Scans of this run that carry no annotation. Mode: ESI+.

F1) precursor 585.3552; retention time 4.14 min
117.0917 | 25; 133.0874 | 100; 134.0853 | 19; 164.0987 | 24; 177.1057 | 59; 199.0957 | 17; 203.1357 | 17; 204.0613 | 20; 213.1387 | 26; 221.1421 | 29; 265.1673 | 30; 283.1747 | 21; 404.8849 | 17; 467.1275 | 17; 480.2322 | 18; 491.3323 | 20; 558.0166 | 30; 558.0531 | 31

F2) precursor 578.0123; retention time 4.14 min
124.0807 | 18; 133.0835 | 100; 155.1021 | 12; 164.1117 | 16; 177.1072 | 35; 178.1131 | 23; 254.1444 | 9; 255.0422 | 11; 309.1810 | 11; 346.2756 | 13; 392.7001 | 13; 425.7270 | 19; 475.0072 | 14; 492.8793 | 12; 537.7834 | 14; 538.8966 | 14; 555.6421 | 12; 563.1165 | 13

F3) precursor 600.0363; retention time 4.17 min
102.0611 | 20; 113.0625 | 17; 120.0115 | 17; 124.0707 | 19; 133.0847 | 100; 144.0764 | 26; 177.1114 | 43; 178.1096 | 16; 179.1148 | 15; 217.0621 | 17; 221.1398 | 34; 239.1469 | 13; 265.1671 | 16; 331.1637 | 15; 437.2284 | 16; 523.2719 | 25; 565.9266 | 17; 582.3022 | 14

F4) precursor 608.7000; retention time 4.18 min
102.0665 | 64; 117.0899 | 23; 133.0857 | 100; 144.0745 | 19; 166.0899 | 36; 168.1072 | 24; 177.1132 | 45; 221.1363 | 25; 254.1387 | 20; 265.1570 | 14; 326.9765 | 17; 349.1790 | 15; 434.7455 | 20; 438.9269 | 17; 478.9125 | 14; 507.2771 | 16; 549.3428 | 16; 560.0425 | 17

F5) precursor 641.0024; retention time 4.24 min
117.0812 | 9; 133.0826 | 26; 166.0869 | 11; 177.1107 | 15; 180.0062 | 17; 243.1469 | 16; 345.9419 | 12; 519.9793 | 9; 538.0140 | 11; 539.9965 | 10; 540.2424 | 10; 567.2994 | 9; 582.0213 | 9; 602.0255 | 100; 603.0192 | 16; 603.0712 | 11; 619.9642 | 9; 641.0083 | 27

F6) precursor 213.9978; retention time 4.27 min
99.0412 | 6; 106.9936 | 6; 122.0022 | 7; 128.0617 | 7; 134.0091 | 18; 135.0024 | 5; 152.0202 | 5; 153.9752 | 73; 154.9790 | 8; 155.9785 | 7; 167.9455 | 11; 169.0587 | 5; 181.9717 | 100; 182.9692 | 5; 183.9391 | 6; 183.9673 | 12; 187.1183 | 9; 199.9792 | 7

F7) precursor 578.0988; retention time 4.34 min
99.9855 | 13; 102.0679 | 11; 115.0759 | 11; 124.0775 | 22; 133.0831 | 100; 146.0904 | 13; 155.0974 | 12; 177.1082 | 62; 178.1112 | 18; 210.1121 | 9; 221.1378 | 24; 239.1461 | 12; 349.1833 | 9; 382.0841 | 11; 556.2872 | 11; 557.8120 | 10; 565.8047 | 11; 574.1039 | 14

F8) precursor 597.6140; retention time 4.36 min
121.9924 | 12; 124.0777 | 15; 131.0722 | 18; 133.0846 | 100; 144.0736 | 13; 146.0914 | 22; 155.1005 | 14; 170.0171 | 11; 175.0970 | 18; 177.1105 | 90; 178.1269 | 12; 188.0962 | 18; 199.0886 | 18; 221.1347 | 21; 240.1101 | 15; 265.1622 | 22; 515.2897 | 12; 584.7499 | 11

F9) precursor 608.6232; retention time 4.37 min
102.0695 | 11; 117.0917 | 12; 124.0760 | 15; 133.0843 | 81; 144.0722 | 17; 152.0565 | 10; 155.0957 | 10; 175.0965 | 15; 177.1112 | 100; 188.0983 | 19; 196.0866 | 13; 205.1677 | 10; 210.1151 | 10; 219.1243 | 24; 221.1298 | 27; 284.1292 | 12; 375.1946 | 9; 415.2556 | 11

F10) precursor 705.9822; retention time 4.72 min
117.0909 | 28; 124.0800 | 20; 133.0852 | 64; 134.0866 | 22; 144.0764 | 21; 146.0893 | 22; 175.0955 | 11; 177.1112 | 39; 209.1079 | 13; 210.1161 | 11; 219.1226 | 12; 341.2488 | 12; 397.2624 | 15; 413.2575 | 12; 464.9579 | 12; 644.0143 | 100; 645.0016 | 18; 705.9861 | 39

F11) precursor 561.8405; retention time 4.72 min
133.0843 | 100; 155.0958 | 17; 168.1025 | 24; 175.0898 | 23; 221.1404 | 26; 280.8269 | 14; 284.1389 | 18; 293.1090 | 13; 293.1518 | 13; 359.1832 | 14; 378.1538 | 16; 393.2061 | 20; 394.2017 | 16; 406.7806 | 14; 437.2265 | 22; 494.2478 | 15; 495.0773 | 16; 526.2928 | 12

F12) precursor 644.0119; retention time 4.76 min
102.0678 | 17; 133.0818 | 18; 326.1170 | 15; 334.1434 | 12; 419.7520 | 12; 425.7080 | 14; 455.9698 | 12; 464.0905 | 12; 511.1456 | 12; 518.0045 | 17; 523.0138 | 17; 541.1555 | 12; 582.0492 | 17; 602.0184 | 100; 603.0192 | 21; 619.9476 | 15; 622.0289 | 16; 644.0137 | 50

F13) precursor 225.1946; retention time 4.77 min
107.9305 | 18; 143.1162 | 100; 144.1156 | 12; 147.0769 | 15; 149.0956 | 15; 150.8897 | 8; 166.9885 | 18; 187.0558 | 11; 197.0344 | 15; 225.1938 | 52

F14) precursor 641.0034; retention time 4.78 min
115.0849 | 11; 124.0799 | 10; 133.0807 | 7; 144.0786 | 10; 177.1062 | 13; 199.1024 | 9; 283.1660 | 8; 287.1456 | 7; 352.9466 | 8; 364.1740 | 9; 410.1628 | 7; 518.0143 | 8; 540.0185 | 11; 545.0777 | 7; 582.0185 | 10; 602.0245 | 100; 603.0721 | 9; 639.3464 | 7

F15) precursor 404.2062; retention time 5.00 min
99.0428 | 27; 105.0673 | 100; 111.0396 | 14; 121.0601 | 89; 122.0657 | 27; 126.9652 | 11; 129.0520 | 21; 130.0545 | 9; 144.0233 | 10; 152.0437 | 12; 163.0749 | 12; 168.0527 | 9; 185.0959 | 9; 219.1173 | 12; 246.9267 | 10; 326.0446 | 15; 341.2185 | 11; 350.9426 | 11

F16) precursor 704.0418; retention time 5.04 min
134.9401 | 7; 141.0439 | 8; 221.0509 | 10; 261.9843 | 11; 297.1352 | 7; 340.8188 | 8; 405.0297 | 8; 459.0531 | 8; 467.1045 | 8; 481.2485 | 7; 510.8017 | 7; 516.9561 | 9; 526.7362 | 7; 602.0139 | 10; 644.0085 | 100; 652.6461 | 9; 669.3063 | 8; 684.0088 | 7

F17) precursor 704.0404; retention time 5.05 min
146.0868 | 11; 177.1116 | 10; 293.0198 | 14; 339.2311 | 10; 357.3979 | 12; 373.0732 | 12; 376.7553 | 7; 405.7189 | 11; 450.2176 | 8; 482.8498 | 10; 485.7664 | 7; 602.0363 | 12; 602.0843 | 7; 639.6411 | 7; 644.0070 | 100; 645.0036 | 20; 646.9277 | 7; 702.3734 | 12

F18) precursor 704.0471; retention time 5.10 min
162.9111 | 15; 217.0995 | 14; 299.1252 | 20; 386.1375 | 12; 389.3446 | 13; 396.9645 | 18; 448.1112 | 15; 453.1584 | 22; 481.2766 | 19; 491.0496 | 16; 497.8801 | 13; 519.0692 | 21; 539.0246 | 16; 644.0125 | 100; 645.0268 | 15; 653.5071 | 19; 659.9897 | 15; 685.9652 | 14

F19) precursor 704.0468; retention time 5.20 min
166.0962 | 16; 177.1079 | 16; 213.1478 | 11; 244.0587 | 16; 290.6813 | 17; 326.0904 | 14; 344.0932 | 11; 410.1191 | 17; 411.8981 | 14; 439.9555 | 13; 496.7572 | 15; 527.7505 | 12; 559.9805 | 14; 579.0646 | 11; 641.0264 | 12; 644.0163 | 100; 645.0178 | 25; 649.1879 | 15

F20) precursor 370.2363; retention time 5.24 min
118.9831 | 13; 124.9687 | 18; 130.9861 | 15; 160.0773 | 44; 172.0748 | 31; 187.1880 | 17; 242.1517 | 43; 243.1541 | 25; 252.1060 | 17; 270.9804 | 17; 278.8923 | 14; 288.1570 | 100; 289.1573 | 21; 290.1653 | 20; 296.9477 | 17; 311.1857 | 16; 331.9543 | 16; 358.9522 | 16

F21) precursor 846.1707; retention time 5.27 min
210.8487 | 5; 225.1455 | 10; 226.1579 | 10; 288.9289 | 6; 325.0252 | 5; 387.1491 | 5; 516.7765 | 5; 539.0440 | 6; 556.7188 | 3; 581.0057 | 5; 599.3369 | 3; 643.9019 | 5; 644.0134 | 100; 645.0121 | 11; 657.0407 | 3; 663.9691 | 4; 666.6582 | 4; 776.1093 | 7

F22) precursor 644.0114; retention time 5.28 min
135.1104 | 13; 214.8763 | 17; 215.0908 | 12; 260.8972 | 10; 317.0228 | 12; 354.8568 | 10; 397.9544 | 15; 413.9267 | 13; 423.1920 | 10; 539.9987 | 12; 562.9687 | 12; 596.5478 | 13; 601.9351 | 19; 602.0273 | 46; 603.0272 | 14; 605.0291 | 10; 638.9702 | 15; 644.0204 | 100

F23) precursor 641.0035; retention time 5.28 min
99.9843 | 10; 207.0001 | 11; 311.2541 | 10; 324.8369 | 15; 339.0035 | 10; 351.9567 | 9; 354.9924 | 9; 420.9516 | 9; 476.9963 | 9; 487.0240 | 10; 518.0007 | 14; 520.2364 | 12; 531.0196 | 9; 582.0171 | 13; 599.9446 | 9; 602.0223 | 100; 603.0347 | 12; 631.0016 | 10

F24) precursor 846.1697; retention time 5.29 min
134.9407 | 9; 225.1468 | 13; 226.1474 | 5; 228.9245 | 7; 363.0611 | 7; 386.2554 | 10; 420.8375 | 10; 522.0179 | 8; 582.0125 | 6; 616.6577 | 8; 622.0317 | 6; 643.3124 | 11; 644.0122 | 100; 645.0338 | 7; 701.0248 | 7; 705.0457 | 6; 709.3245 | 6; 747.9811 | 7

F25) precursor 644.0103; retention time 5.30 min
133.0836 | 16; 184.9684 | 12; 190.9311 | 12; 231.1533 | 13; 261.1180 | 17; 274.9384 | 12; 309.1796 | 12; 309.9515 | 17; 414.0620 | 12; 518.0078 | 13; 556.9786 | 13; 561.9307 | 15; 562.0180 | 15; 582.0181 | 16; 602.0192 | 97; 619.9466 | 21; 642.0051 | 17; 644.0066 | 100

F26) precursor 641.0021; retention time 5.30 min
133.0987 | 13; 177.1059 | 12; 229.0474 | 11; 259.0413 | 11; 265.1364 | 11; 278.0214 | 11; 311.2580 | 21; 344.8817 | 13; 381.6880 | 12; 435.9773 | 11; 453.1891 | 12; 477.9946 | 11; 540.0149 | 18; 583.1170 | 11; 602.0221 | 100; 603.0193 | 54; 622.0083 | 15; 641.0052 | 27

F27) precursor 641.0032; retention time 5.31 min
133.0815 | 11; 156.0114 | 15; 248.9143 | 12; 248.9765 | 12; 259.1008 | 13; 277.0648 | 10; 311.2576 | 26; 335.1087 | 15; 336.8778 | 18; 343.1894 | 11; 395.2853 | 13; 455.9897 | 15; 468.7845 | 10; 527.1772 | 11; 578.1949 | 12; 582.0188 | 11; 602.0235 | 100; 603.0360 | 31

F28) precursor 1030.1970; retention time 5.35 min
200.1303 | 6; 228.9509 | 9; 287.1432 | 10; 376.9966 | 12; 409.1717 | 100; 410.1717 | 11; 414.2572 | 9; 427.1918 | 13; 440.9747 | 11; 448.9606 | 7; 481.2215 | 6; 521.0836 | 9; 621.9982 | 11; 688.7949 | 12; 762.6934 | 9; 774.0157 | 7; 813.8575 | 7; 886.9702 | 8

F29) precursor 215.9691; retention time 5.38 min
104.0548 | 9; 109.0159 | 8; 116.0490 | 10; 123.0093 | 8; 134.0564 | 8; 136.0194 | 98; 137.0254 | 7; 159.0575 | 6; 166.9846 | 95; 167.0665 | 9; 167.9862 | 11; 169.9879 | 6; 177.9773 | 6; 179.9075 | 6; 179.9680 | 5; 179.9916 | 100; 181.9916 | 10; 201.0386 | 5

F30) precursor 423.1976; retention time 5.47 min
155.1053 | 6; 183.1131 | 3; 190.8170 | 4; 195.0442 | 7; 211.0990 | 5; 212.8513 | 6; 213.0376 | 7; 272.9475 | 6; 284.7693 | 4; 295.1873 | 4; 303.1538 | 4; 326.2684 | 4; 335.1645 | 4; 357.1287 | 4; 376.1194 | 3; 380.2053 | 4; 381.8617 | 4; 423.1948 | 100

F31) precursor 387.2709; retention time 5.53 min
115.0893 | 10; 117.0653 | 7; 143.0891 | 7; 145.1003 | 10; 157.1264 | 10; 165.0672 | 7; 175.0239 | 6; 177.0514 | 8; 203.1052 | 7; 221.9054 | 6; 225.0365 | 8; 225.1079 | 7; 282.0926 | 6; 308.8769 | 6; 314.1686 | 6; 331.1399 | 6; 374.8367 | 10; 387.2720 | 100

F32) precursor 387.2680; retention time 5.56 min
135.0811 | 14; 138.0603 | 10; 170.8576 | 8; 188.9163 | 11; 191.1396 | 100; 192.1456 | 29; 204.9777 | 9; 206.8843 | 13; 224.8472 | 11; 225.1037 | 12; 236.9393 | 6; 258.9342 | 12; 282.2127 | 7; 307.1621 | 12; 327.0882 | 10; 328.2186 | 14; 345.1360 | 5; 387.2704 | 87

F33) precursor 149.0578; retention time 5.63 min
105.0302 | 100; 106.0260 | 4; 106.0418 | 12; 149.0573 | 60

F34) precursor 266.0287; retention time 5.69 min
111.0753 | 9; 148.0219 | 20; 162.0309 | 16; 163.0356 | 8; 166.9841 | 100; 167.9921 | 74; 168.9861 | 25; 169.9833 | 26; 176.0126 | 10; 180.8687 | 13; 182.0071 | 20; 190.0293 | 16; 191.0366 | 15; 191.0771 | 8; 224.0177 | 92; 225.0244 | 17; 226.0118 | 18; 266.0322 | 12

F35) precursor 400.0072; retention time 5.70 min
115.0729 | 12; 136.9207 | 9; 150.1372 | 10; 151.9747 | 10; 163.0216 | 12; 165.9785 | 20; 167.9883 | 10; 168.9828 | 11; 174.0334 | 14; 184.8273 | 10; 197.0124 | 9; 200.0380 | 42; 201.0572 | 13; 233.0176 | 100; 234.0233 | 10; 235.0132 | 10; 318.9790 | 11; 395.9571 | 9

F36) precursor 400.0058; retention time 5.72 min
145.0517 | 13; 158.9717 | 9; 165.9775 | 13; 167.9925 | 36; 173.0308 | 10; 174.0552 | 10; 195.1290 | 15; 200.0389 | 55; 200.0849 | 9; 201.0405 | 15; 233.0172 | 100; 234.0208 | 18; 235.0124 | 9; 277.9638 | 12; 298.9762 | 12; 335.1469 | 10; 340.8590 | 10; 349.9802 | 10

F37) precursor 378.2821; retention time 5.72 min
105.0339 | 26; 105.0690 | 27; 106.0775 | 22; 123.1182 | 14; 133.0626 | 14; 135.0712 | 15; 149.0568 | 100; 151.0720 | 17; 214.0926 | 12; 216.8412 | 9; 248.9005 | 10; 248.9783 | 12; 307.1135 | 11; 331.2187 | 10; 338.0971 | 9; 339.1928 | 16; 353.2365 | 16; 360.0038 | 14

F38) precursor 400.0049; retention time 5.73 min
136.9563 | 16; 152.0410 | 13; 164.1091 | 13; 165.9792 | 13; 167.9961 | 15; 180.9979 | 13; 199.9934 | 19; 200.0371 | 26; 201.0393 | 17; 228.9748 | 15; 233.0180 | 100; 233.0899 | 12; 317.1424 | 34; 335.1555 | 14; 354.1743 | 21; 384.0285 | 15; 398.0315 | 20; 398.2447 | 15

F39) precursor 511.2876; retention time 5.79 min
137.0016 | 9; 196.9116 | 12; 229.9714 | 15; 233.0714 | 11; 258.0410 | 9; 265.1365 | 10; 267.9402 | 9; 313.1574 | 14; 319.8006 | 9; 357.1412 | 9; 360.0464 | 13; 389.8094 | 9; 411.1919 | 8; 427.0645 | 14; 429.1648 | 9; 468.1699 | 9; 469.1449 | 12; 511.2935 | 100

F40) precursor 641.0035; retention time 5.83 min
132.8857 | 41; 133.1002 | 41; 185.1067 | 42; 229.1190 | 34; 290.9807 | 58; 291.0753 | 45; 305.2661 | 67; 313.1060 | 35; 313.2751 | 87; 325.1349 | 74; 332.1480 | 38; 393.1744 | 39; 456.2291 | 38; 566.1418 | 50; 591.3317 | 33; 597.2418 | 33; 602.0190 | 100; 624.3903 | 39

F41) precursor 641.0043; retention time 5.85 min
115.0868 | 27; 134.9775 | 12; 142.9396 | 14; 146.0954 | 19; 157.0042 | 19; 200.1135 | 12; 314.2768 | 11; 324.2374 | 13; 325.1479 | 31; 352.2910 | 14; 389.1486 | 13; 451.2065 | 11; 511.0859 | 12; 528.2039 | 17; 562.0352 | 15; 578.1788 | 14; 582.0164 | 18; 602.0270 | 100

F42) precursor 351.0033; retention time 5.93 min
167.9953 | 18; 201.0897 | 5; 212.9212 | 13; 225.9875 | 12; 253.1070 | 10; 313.9456 | 12; 327.2184 | 11; 331.2140 | 11; 346.9546 | 14; 349.3208 | 100; 349.3917 | 4

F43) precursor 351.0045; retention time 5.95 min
178.8896 | 9; 199.1513 | 19; 202.1065 | 14; 218.8836 | 10; 243.9311 | 10; 247.9318 | 10; 264.8245 | 18; 265.1343 | 12; 275.0171 | 7; 307.0693 | 10; 309.1797 | 9; 320.0786 | 6; 349.3198 | 100

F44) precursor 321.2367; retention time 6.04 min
105.0747 | 7; 107.0853 | 6; 127.0505 | 7; 128.0606 | 16; 144.0499 | 10; 145.0679 | 13; 146.0632 | 7; 147.0709 | 5; 149.1304 | 5; 155.0341 | 8; 155.0593 | 100; 163.1064 | 7; 177.0823 | 6; 187.1437 | 6; 191.0128 | 10; 227.1807 | 6; 245.2258 | 6; 277.0843 | 5

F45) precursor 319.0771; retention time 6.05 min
103.0518 | 3; 109.0993 | 3; 115.0540 | 4; 116.0529 | 4; 127.0517 | 41; 128.0596 | 17; 145.0620 | 11; 146.0700 | 6; 147.0634 | 3; 155.0582 | 100; 155.1237 | 3; 156.0571 | 17; 177.0907 | 3; 191.0153 | 3; 234.2227 | 3; 239.0593 | 3; 265.2043 | 3; 303.2389 | 4

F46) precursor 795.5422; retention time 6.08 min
178.8838 | 11; 284.0283 | 12; 339.1332 | 13; 417.1446 | 13; 449.1977 | 10; 481.1975 | 9; 553.0539 | 8; 567.2093 | 8; 582.1431 | 10; 596.7392 | 8; 617.9915 | 11; 626.0594 | 7; 691.9144 | 9; 701.0886 | 10; 710.9197 | 11; 714.9198 | 15; 715.9306 | 9; 795.5430 | 100

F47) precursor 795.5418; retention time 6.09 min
177.1129 | 6; 322.8671 | 5; 339.1651 | 8; 397.2359 | 5; 462.8886 | 6; 598.2444 | 5; 610.3274 | 6; 614.0814 | 6; 670.8500 | 5; 672.8250 | 8; 691.9324 | 5; 709.9477 | 6; 711.9348 | 7; 715.9281 | 5; 721.1956 | 5; 751.1444 | 7; 765.7444 | 5; 795.5526 | 100

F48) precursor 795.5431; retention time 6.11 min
145.0020 | 9; 272.0000 | 8; 299.1645 | 9; 308.2553 | 6; 312.0869 | 9; 373.9546 | 7; 460.9735 | 5; 473.0311 | 7; 475.1955 | 7; 509.0312 | 7; 515.7124 | 7; 524.2640 | 6; 553.3893 | 6; 622.0269 | 7; 633.2328 | 5; 732.9385 | 7; 757.1901 | 8; 795.5413 | 100

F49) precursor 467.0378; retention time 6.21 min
103.0517 | 12; 105.0566 | 24; 126.9396 | 11; 133.0634 | 73; 134.0684 | 17; 134.0983 | 14; 136.0199 | 10; 151.0742 | 17; 177.1027 | 15; 198.9656 | 11; 202.0937 | 13; 268.1415 | 10; 300.0478 | 100; 301.0566 | 18; 308.8670 | 13; 312.0873 | 12; 328.2191 | 10; 385.2867 | 25

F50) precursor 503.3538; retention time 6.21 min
129.0722 | 5; 188.9130 | 7; 218.8635 | 11; 227.1164 | 6; 254.9498 | 6; 275.1181 | 13; 304.0202 | 4; 391.9284 | 6; 420.0130 | 5; 435.1852 | 4; 500.7479 | 3; 503.3537 | 100

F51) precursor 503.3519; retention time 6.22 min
110.9791 | 95; 134.9197 | 67; 143.0777 | 52; 162.9839 | 87; 171.9683 | 69; 175.0298 | 68; 193.9477 | 77; 203.9691 | 54; 236.1479 | 49; 275.0876 | 70; 275.1162 | 59; 293.1201 | 100; 302.2152 | 54; 315.1817 | 58; 331.2129 | 44; 343.1912 | 57; 349.0473 | 59; 355.9581 | 61

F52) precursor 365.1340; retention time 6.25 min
105.0328 | 16; 107.0842 | 12; 117.0715 | 12; 123.1136 | 7; 133.1004 | 8; 163.0730 | 6; 167.9980 | 11; 209.1583 | 7; 243.1014 | 15; 254.0707 | 7; 265.2756 | 10; 274.2242 | 9; 288.9391 | 6; 330.3113 | 8; 341.2514 | 8; 350.3380 | 10; 363.3124 | 7; 365.1308 | 100

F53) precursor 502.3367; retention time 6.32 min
110.0688 | 9; 136.0806 | 11; 165.9787 | 15; 167.1127 | 9; 167.9915 | 100; 169.9864 | 12; 173.1311 | 13; 187.1402 | 8; 200.1212 | 9; 204.9392 | 9; 215.1395 | 22; 229.1404 | 9; 230.1657 | 16; 276.1683 | 34; 277.1830 | 13; 278.1815 | 11; 301.2147 | 28; 440.9800 | 8

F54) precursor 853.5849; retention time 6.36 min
159.0880 | 3; 354.9919 | 6; 365.1850 | 6; 411.2381 | 4; 451.1819 | 3; 495.3198 | 5; 555.1488 | 4; 581.1799 | 3; 596.1144 | 4; 604.2969 | 4; 638.3372 | 5; 662.0307 | 5; 729.1090 | 4; 734.2823 | 3; 741.1014 | 4; 800.5369 | 4; 816.9016 | 4; 853.5833 | 100

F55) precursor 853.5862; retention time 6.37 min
115.0066 | 4; 117.0854 | 3; 178.1536 | 2; 231.1159 | 2; 237.1000 | 2; 417.1638 | 2; 453.7883 | 2; 473.1618 | 2; 485.0843 | 2; 558.6350 | 3; 602.0093 | 2; 616.2131 | 3; 679.3466 | 2; 683.3248 | 2; 755.2050 | 2; 792.9307 | 2; 820.3185 | 3; 853.5862 | 100

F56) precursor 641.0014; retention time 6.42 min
115.0858 | 49; 177.1065 | 46; 241.9628 | 44; 321.2438 | 46; 331.1856 | 80; 339.1977 | 48; 343.2132 | 59; 366.7320 | 40; 371.0956 | 42; 376.8491 | 41; 471.1380 | 60; 497.9348 | 53; 526.9426 | 47; 563.0219 | 45; 602.0381 | 64; 610.8221 | 59; 623.3976 | 40; 640.9930 | 100

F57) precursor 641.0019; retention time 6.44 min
115.0731 | 44; 134.0909 | 35; 177.0207 | 42; 254.1360 | 38; 281.2206 | 43; 317.1767 | 30; 321.2364 | 31; 323.2679 | 28; 335.1310 | 30; 347.0300 | 44; 364.2979 | 29; 370.9587 | 30; 406.8548 | 36; 427.2272 | 37; 546.4559 | 34; 575.0698 | 29; 582.0016 | 41; 602.0180 | 100

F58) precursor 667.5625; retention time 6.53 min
115.0680 | 3; 115.0858 | 12; 116.0669 | 5; 133.0930 | 3; 159.0780 | 5; 188.1023 | 3; 291.1070 | 3; 333.2845 | 5; 351.3065 | 3; 352.2826 | 8; 369.3104 | 7; 370.3043 | 4; 436.4064 | 3; 540.0021 | 5; 622.0278 | 100; 623.0313 | 15; 624.0251 | 4; 624.0559 | 3

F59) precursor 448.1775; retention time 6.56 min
121.0602 | 14; 132.0968 | 12; 180.0734 | 10; 210.0965 | 10; 210.1408 | 17; 233.9734 | 13; 249.2157 | 10; 262.0804 | 11; 265.1371 | 11; 319.1956 | 10; 327.1216 | 10; 331.1588 | 9; 364.2041 | 14; 383.1841 | 10; 404.1848 | 100; 405.1852 | 28; 445.2873 | 11; 448.1749 | 28

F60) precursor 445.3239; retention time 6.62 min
105.0674 | 10; 117.0872 | 8; 127.1493 | 8; 128.1533 | 8; 155.0141 | 21; 183.0544 | 8; 191.1209 | 8; 210.0613 | 9; 228.0707 | 23; 256.1502 | 9; 262.0717 | 11; 272.0579 | 26; 274.0468 | 11; 275.0529 | 8; 300.1389 | 9; 309.2412 | 8; 382.2077 | 14; 404.1850 | 100

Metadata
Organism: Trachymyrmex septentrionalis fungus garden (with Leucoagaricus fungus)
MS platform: maXis
Study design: Fungus gardens of the ant Trachymyrmex septentrionalis were collected from colonies at several sites and extracted with dichloromethane-methanol. The study is a survey of fungus garden chemistry by LC-MS/MS, with solvent blanks and standard mixes as controls.
Run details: material: fungus garden; setting: North Carolina (colony collection site); health: healthy; method: UPLC C18 reversed phase, maXis Q-TOF, ESI positive; latitude and longitude as deposited: 34.39 N, 79.00 W; extract: dichloromethane-methanol 2:1
Project: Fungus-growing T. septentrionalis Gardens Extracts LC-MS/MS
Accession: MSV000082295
